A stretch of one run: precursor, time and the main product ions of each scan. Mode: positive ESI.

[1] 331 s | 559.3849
very strong [over 60%]:
559.379
strong [25 to 60%]:
557.364
medium [5 to 25%]:
85.101 89.058 127.114 143.107 161.096 225.112 227.129 245.123 247.145 313.276 399.225 521.349 523.353 539.361 540.351 541.359 556.352
weak [up to 5%]:
125.103 127.072 213.127 233.118 239.107 317.155 319.181 331.303 332.288 333.208 373.221 413.222 417.240 425.244 457.270 523.288 525.367

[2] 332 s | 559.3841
very strong [over 60%]:
559.382
strong [25 to 60%]:
557.321 557.369
medium [5 to 25%]:
95.086 109.102 125.094 135.083 143.104 147.104 153.092 155.108 177.116 191.104 221.145 227.129 229.144 243.208 245.140 249.153 291.197 346.205 355.249 368.247 369.224 387.234 389.227 399.233 401.232 415.233 442.253 521.342 525.360 539.341 541.352 543.352 556.345

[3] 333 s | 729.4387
very strong [over 60%]:
227.126 401.219 727.427 729.440
strong [25 to 60%]:
89.059 133.083 189.110 213.110 245.138 277.216 520.363 555.326 693.429 709.423 726.372 726.419 727.915
medium [5 to 25%]:
79.055 135.081 153.089 167.100 175.112 177.115 184.070 349.206 397.218 399.237 415.227 538.343 541.341 555.358 556.315 577.341 691.413 694.384 725.931

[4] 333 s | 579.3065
very strong [over 60%]:
577.333 579.313
medium [5 to 25%]:
107.087 111.083 119.086 125.109 139.077 157.102 159.118 177.103 195.102 213.118 225.136 253.146 273.240 275.123 291.186 299.260 315.201 322.183 333.206 357.240 365.152 377.227 389.234 391.209 399.231 493.326 558.363 559.331 565.337 570.333 573.303 576.327 576.370 577.187

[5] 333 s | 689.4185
very strong [over 60%]:
686.427 687.329 687.420
strong [25 to 60%]:
184.073 189.112 227.128 685.426
medium [5 to 25%]:
125.097 139.113 142.096 161.095 167.109 173.130 177.116 179.109 185.110 197.124 213.115 245.145 275.201 277.209 307.144 325.273 331.197 353.234 377.280 427.239 497.290 499.308 529.315 653.354 669.402 671.408 672.409 685.910 687.092

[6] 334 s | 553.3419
very strong [over 60%]:
551.318 553.334
strong [25 to 60%]:
227.130 535.334
medium [5 to 25%]:
83.087 95.083 123.079 125.059 135.081 149.097 149.133 151.075 155.106 167.109 170.114 177.113 178.119 193.116 194.123 239.149 245.074 245.138 279.197 291.196 307.186 309.204 312.190 325.276 342.158 379.213 451.264 533.339 536.334 537.337 539.346 550.371

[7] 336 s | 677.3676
very strong [over 60%]:
677.373
medium [5 to 25%]:
133.085 159.117 176.095 184.070 189.115 193.117 211.108 217.137 227.126 247.135 331.193 335.219 337.221 349.175 359.209 399.255 451.326 491.311 496.680 515.320 517.766 621.418 638.353 639.434 640.426 657.393 657.440 658.424 659.382 659.431 661.424 662.384 674.345 674.420 675.391

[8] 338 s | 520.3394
very strong [over 60%]:
184.074 520.336
strong [25 to 60%]:
518.320
medium [5 to 25%]:
109.066 123.076 124.999 125.094 155.102 185.077 193.096 217.147 231.133 233.131 235.165 275.194 371.251 483.351 487.335 499.305 501.327 503.343 511.263 517.319 517.824
weak [up to 5%]:
161.138 167.969 193.119 221.118 237.151 243.192 363.254 388.734 405.256 500.326 504.320 505.360

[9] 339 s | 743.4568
very strong [over 60%]:
227.127
strong [25 to 60%]:
189.112 397.223 415.235 707.438
medium [5 to 25%]:
125.095 171.103 193.119 213.109 245.139 267.157 275.209 293.213 398.221 399.242 416.242 437.252 439.283 519.332 535.322 553.336 555.354 569.310 569.341 570.333 607.348 687.404 705.435 708.441 723.432 725.410 726.452 727.386 740.447 741.425 741.918

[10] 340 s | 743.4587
very strong [over 60%]:
227.128 415.231
strong [25 to 60%]:
125.096 189.110 293.211 397.219 416.237 437.252 555.349 707.432 741.424
medium [5 to 25%]:
165.127 167.109 171.098 213.107 215.129 245.137 275.201 398.229 399.232 519.338 537.342 538.342 569.329 589.336 625.349 627.359 689.417 705.409 708.442 709.453 725.424 726.446 739.411 740.419 741.936

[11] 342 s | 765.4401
very strong [over 60%]:
765.440
strong [25 to 60%]:
763.435
medium [5 to 25%]:
89.063 109.102 125.100 133.098 149.095 151.109 171.109 184.074 205.125 215.127 224.140 227.129 227.200 228.125 277.213 307.261 419.245 437.217 467.196 545.297 573.355 577.329 577.369 665.341 749.471 761.413 761.466 761.962 762.439 762.948
weak [up to 5%]:
155.111 187.110 321.245 609.337

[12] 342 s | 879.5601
very strong [over 60%]:
879.563
medium [5 to 25%]:
125.094 167.116 172.091 177.107 184.074 197.111 199.128 227.198 229.139 251.082 259.162 273.144 289.173 307.268 337.227 352.188 423.203 467.202 481.275 535.323 561.266 644.662 704.502 705.437 707.451 761.741 862.550 863.954 875.491 876.029 876.526 876.600 877.005 877.471 877.563

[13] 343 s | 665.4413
very strong [over 60%]:
663.339 665.448
medium [5 to 25%]:
83.048 123.087 133.062 159.117 163.108 166.099 173.102 175.110 181.124 193.100 209.116 227.129 227.204 245.139 245.171 251.165 263.232 307.271 308.260 319.223 333.186 370.224 393.225 451.269 457.349 477.326 565.351 644.417 645.406 648.385 649.411 661.891 662.352 662.389

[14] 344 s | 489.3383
very strong [over 60%]:
489.336
medium [5 to 25%]:
89.060 93.071 107.083 109.102 125.100 149.127 151.115 153.088 163.112 165.126 177.089 177.121 184.078 210.116 213.121 217.158 221.139 245.142 321.248 427.316 431.736 451.309 469.316 470.311 471.307 487.278 487.337
weak [up to 5%]:
124.075 125.062 135.075 148.119 223.082 307.264 347.225 411.712

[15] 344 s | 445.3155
very strong [over 60%]:
445.314
medium [5 to 25%]:
85.103 101.060 105.067 107.047 133.085 141.109 147.083 153.073 161.144 165.094 166.118 175.107 177.129 182.066 187.077 195.122 202.962 218.159 220.099 220.970 249.119 263.166 277.214 293.191 305.209 305.240 419.186 425.341 426.338 429.305 443.261 443.320
weak [up to 5%]:
130.084 176.109 199.108

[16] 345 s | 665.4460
very strong [over 60%]:
663.334 665.441
medium [5 to 25%]:
89.062 133.087 147.116 163.112 167.107 181.123 188.122 199.131 215.128 221.141 223.165 265.140 275.236 303.185 307.266 308.272 443.273 459.248 463.247 467.317 477.311 505.341 507.306 583.449 627.423 644.336 644.441 648.938 649.372 651.419 662.385 662.427 662.456 663.448

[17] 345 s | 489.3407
very strong [over 60%]:
489.342
medium [5 to 25%]:
89.058 95.086 97.100 123.038 123.078 137.131 143.084 147.116 154.092 155.109 177.115 189.167 191.077 210.106 227.131 233.153 239.153 245.133 309.075 311.261 329.201 351.189 419.180 425.201 445.283 446.797 453.332 461.305 469.322 470.332 471.321 486.241 487.249 487.323 487.348

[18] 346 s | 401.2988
very strong [over 60%]:
401.296
medium [5 to 25%]:
109.103 133.102 135.081 147.129 158.096 159.124 189.163 193.125 210.152 243.156 281.177 383.273 399.199 399.278 399.311
weak [up to 5%]:
85.068 91.055 165.159 170.996 183.122 184.078 190.010 199.085 217.195 232.165 257.071 260.170 266.193 279.142 280.108 293.183 303.152 321.653 345.241 373.153

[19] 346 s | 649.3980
very strong [over 60%]:
647.337 649.389
strong [25 to 60%]:
646.392 647.386
medium [5 to 25%]:
89.056 95.084 121.102 123.118 133.088 137.095 167.105 169.116 189.124 207.137 227.126 233.142 249.110 263.212 265.117 279.228 307.268 308.269 321.108 437.230 459.243 461.316 465.249 533.291 537.318 563.369 629.394 629.898 630.371 631.359 646.899 647.888

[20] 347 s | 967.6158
very strong [over 60%]:
967.615
medium [5 to 25%]:
869.579 963.528 963.576 963.612 965.540 965.594
weak [up to 5%]:
89.061 97.060 123.081 215.114 221.136 223.095 229.143 239.169 247.131 283.158 293.197 307.266 311.185 316.288 365.229 408.310 463.253 520.335 546.311 593.351 673.441 699.432 700.453 755.419 962.625 964.053 964.540 964.572 964.620

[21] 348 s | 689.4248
very strong [over 60%]:
483.307 687.421 689.432
strong [25 to 60%]:
227.136 277.216 466.303 481.296 484.319 606.431 651.427 669.402 671.419 672.423 673.428 686.418 686.445
medium [5 to 25%]:
125.094 133.085 139.075 157.094 184.071 191.101 223.140 307.265 308.264 361.210 447.297 465.305 474.334 485.317 505.343 653.404 669.451 670.439 674.431 686.318

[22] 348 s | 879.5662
very strong [over 60%]:
879.563
medium [5 to 25%]:
151.106 215.130 307.262 781.523 782.531 875.535 876.511 877.430 877.491 877.562
weak [up to 5%]:
167.108 184.074 217.160 219.151 221.115 221.139 271.157 279.192 313.272 328.196 391.213 423.243 450.256 451.127 457.277 523.310 565.296 617.366 674.849 715.468 783.533 870.042 875.173 876.445 878.043

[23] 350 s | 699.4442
very strong [over 60%]:
699.445
strong [25 to 60%]:
697.421
medium [5 to 25%]:
97.100 125.093 199.101 215.129 227.128 247.084 275.191 385.223 387.185 401.217 511.363 521.365 539.282 605.420 663.451 679.459 682.409 696.408 696.466
weak [up to 5%]:
123.079 135.114 149.134 165.125 181.118 207.051 217.119 219.139 222.107 245.186 355.249 541.388 637.368 643.385 683.440

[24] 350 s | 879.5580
very strong [over 60%]:
879.562
medium [5 to 25%]:
313.269 781.526 782.530 875.561 876.536 877.491
weak [up to 5%]:
83.054 87.043 125.096 133.083 155.107 163.102 178.122 193.123 245.137 275.201 289.182 307.267 321.242 327.174 349.177 409.223 454.277 499.288 555.362 593.303 751.524 763.539 783.539 830.132 855.484 875.504 876.441 876.990 878.027

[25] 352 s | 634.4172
very strong [over 60%]:
154.086 454.349
strong [25 to 60%]:
613.366 631.376 631.418 632.422
medium [5 to 25%]:
89.061 124.077 125.095 133.083 142.087 171.104 172.096 187.133 189.108 191.107 195.103 199.130 225.132 227.131 279.157 307.260 313.256 337.240 371.216 424.341 443.264 455.345 474.356 599.396 614.369 614.887 617.368 618.375 632.342 632.380

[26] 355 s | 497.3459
very strong [over 60%]:
184.073 497.345
strong [25 to 60%]:
495.336
medium [5 to 25%]:
245.138 307.262 494.298
weak [up to 5%]:
87.045 89.059 107.085 109.103 133.093 165.095 167.106 177.113 185.077 191.109 193.166 199.148 203.176 213.115 227.130 245.230 277.217 323.251 334.209 362.241 442.339 443.312 446.287 461.329 463.311 478.322 479.339 481.324 481.355 495.251

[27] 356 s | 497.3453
very strong [over 60%]:
497.344
strong [25 to 60%]:
184.074 495.336
medium [5 to 25%]:
227.128 307.266 494.298
weak [up to 5%]:
89.058 91.052 95.085 99.046 109.100 123.119 157.079 159.084 161.137 165.126 183.102 199.126 213.110 239.163 276.210 323.279 371.252 446.281 446.789 459.302 461.327 463.299 463.340 477.324 478.324 479.330 480.345 494.802 494.841 495.263

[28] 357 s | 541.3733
very strong [over 60%]:
541.371
strong [25 to 60%]:
539.320
medium [5 to 25%]:
121.100 133.087 143.105 227.125 245.136 279.232 309.280 323.261 371.239 507.368 521.333 525.339 527.323 538.329 538.822
weak [up to 5%]:
125.095 145.089 159.115 171.103 175.157 189.114 223.172 228.134 246.139 259.172 276.202 307.265 357.209 357.227 382.300 401.210 490.315 490.816 527.287

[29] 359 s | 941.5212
very strong [over 60%]:
941.521
medium [5 to 25%]:
133.085 937.560 937.602 938.534 938.603 939.591
weak [up to 5%]:
191.105 199.143 228.134 231.150 259.168 313.164 315.184 323.263 324.254 329.757 331.175 351.211 359.171 374.218 376.209 405.274 438.223 453.322 463.251 469.300 483.216 497.345 508.278 567.312 595.330 601.349 645.373 859.476 939.547

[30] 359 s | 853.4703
very strong [over 60%]:
853.467
medium [5 to 25%]:
89.060 133.087 193.127 275.151 293.211 849.552 850.466 850.520 850.573 851.485 851.558
weak [up to 5%]:
107.089 152.073 171.055 199.149 211.102 215.133 227.132 259.121 269.134 287.146 307.266 313.271 315.181 323.250 325.225 327.193 347.172 423.259 437.246 503.327 517.276 551.290 581.323 631.315

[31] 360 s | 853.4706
very strong [over 60%]:
853.471
medium [5 to 25%]:
849.549 850.537 851.450 851.526
weak [up to 5%]:
79.051 87.045 105.068 123.120 133.091 167.105 177.115 184.076 210.153 213.109 215.128 243.120 253.140 275.146 275.201 277.221 305.245 307.258 313.272 323.252 335.204 403.209 413.177 425.251 507.273 569.355 645.363 668.395 721.378 780.491 834.512

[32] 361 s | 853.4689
very strong [over 60%]:
853.472
medium [5 to 25%]:
849.491 849.557 850.550 851.487 851.562
weak [up to 5%]:
131.089 133.084 175.111 184.074 199.083 215.127 231.114 275.151 287.144 307.265 321.243 407.205 415.231 419.233 477.290 507.278 513.391 514.404 523.271 525.247 535.326 539.329 543.778 607.371 794.502 847.023 849.409 849.997 850.443 851.436

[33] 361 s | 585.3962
very strong [over 60%]:
585.396
medium [5 to 25%]:
582.349 583.342 583.370
weak [up to 5%]:
93.075 123.079 127.076 133.087 145.100 173.083 177.115 209.097 209.126 221.140 227.125 227.204 245.144 263.240 277.155 278.219 279.232 307.259 323.260 327.206 349.209 351.256 381.243 401.244 434.221 502.287 534.838 547.363 567.350 569.310 582.856 583.859

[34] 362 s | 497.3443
very strong [over 60%]:
497.346
medium [5 to 25%]:
184.072 227.202 494.297 494.791 495.283 495.333
weak [up to 5%]:
95.085 102.068 107.066 111.078 133.088 151.110 170.121 177.107 185.071 211.184 225.118 225.157 225.192 228.208 231.123 245.138 307.257 339.207 394.237 415.193 441.344 459.385 477.320 479.328 480.338 481.334 483.321 486.819 495.792

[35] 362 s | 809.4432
very strong [over 60%]:
809.445
strong [25 to 60%]:
805.530 806.531
medium [5 to 25%]:
139.078 177.114 213.111 231.123 307.265 313.275 469.349 487.364 805.997 806.464 807.407 807.454 807.536
weak [up to 5%]:
121.069 125.102 171.100 193.125 199.137 227.126 227.201 253.143 259.153 269.151 347.169 395.213 465.281 515.318 639.335 720.430 741.477 788.479 791.945 805.939

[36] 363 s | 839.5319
very strong [over 60%]:
839.534
medium [5 to 25%]:
835.448 835.496 836.505 837.500 837.553
weak [up to 5%]:
133.086 150.062 173.094 178.116 184.071 189.043 199.134 226.084 227.126 227.199 228.202 278.212 307.262 374.190 415.245 442.125 473.234 541.276 613.369 637.393 707.439 791.457 801.547 809.526 820.553 835.407 836.023 836.432 836.985 837.996

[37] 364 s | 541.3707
very strong [over 60%]:
541.371
medium [5 to 25%]:
307.260 539.350
weak [up to 5%]:
85.066 89.066 99.045 107.085 121.110 125.097 133.087 135.119 141.130 149.097 201.150 209.116 227.126 227.198 228.133 242.281 271.194 285.164 299.257 308.266 355.227 392.089 419.260 487.340 506.355 507.356 523.285 525.334 526.393 529.341 533.291 538.328 539.834

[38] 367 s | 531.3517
very strong [over 60%]:
531.351
medium [5 to 25%]:
201.150 227.127 245.140 343.247 369.227 371.242 387.239 513.342
weak [up to 5%]:
79.055 89.062 97.099 109.099 125.097 127.112 133.102 143.109 153.092 171.100 189.113 217.140 221.141 228.206 313.198 344.249 370.229 372.247 388.242 493.356 511.362 514.344 515.353 528.336 529.279 529.326 529.347

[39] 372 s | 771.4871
very strong [over 60%]:
771.485
medium [5 to 25%]:
227.131 307.258 768.458 769.454
weak [up to 5%]:
121.101 137.131 145.103 159.119 163.111 184.073 193.120 199.130 215.132 259.159 289.178 323.251 325.276 391.215 415.221 475.263 508.283 538.393 586.352 592.378 595.336 605.834 669.369 685.380 699.388 722.451 754.426 755.411 756.437 767.971 769.946

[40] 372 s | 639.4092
very strong [over 60%]:
639.408
medium [5 to 25%]:
184.073 637.388
weak [up to 5%]:
89.060 119.083 133.084 137.133 155.144 161.096 179.109 191.143 215.128 223.154 277.094 277.218 288.153 302.186 307.263 319.231 323.251 325.274 392.185 449.295 452.326 453.337 454.345 455.347 457.288 553.293 583.382 605.382 619.411 621.419 635.872 636.384 636.441
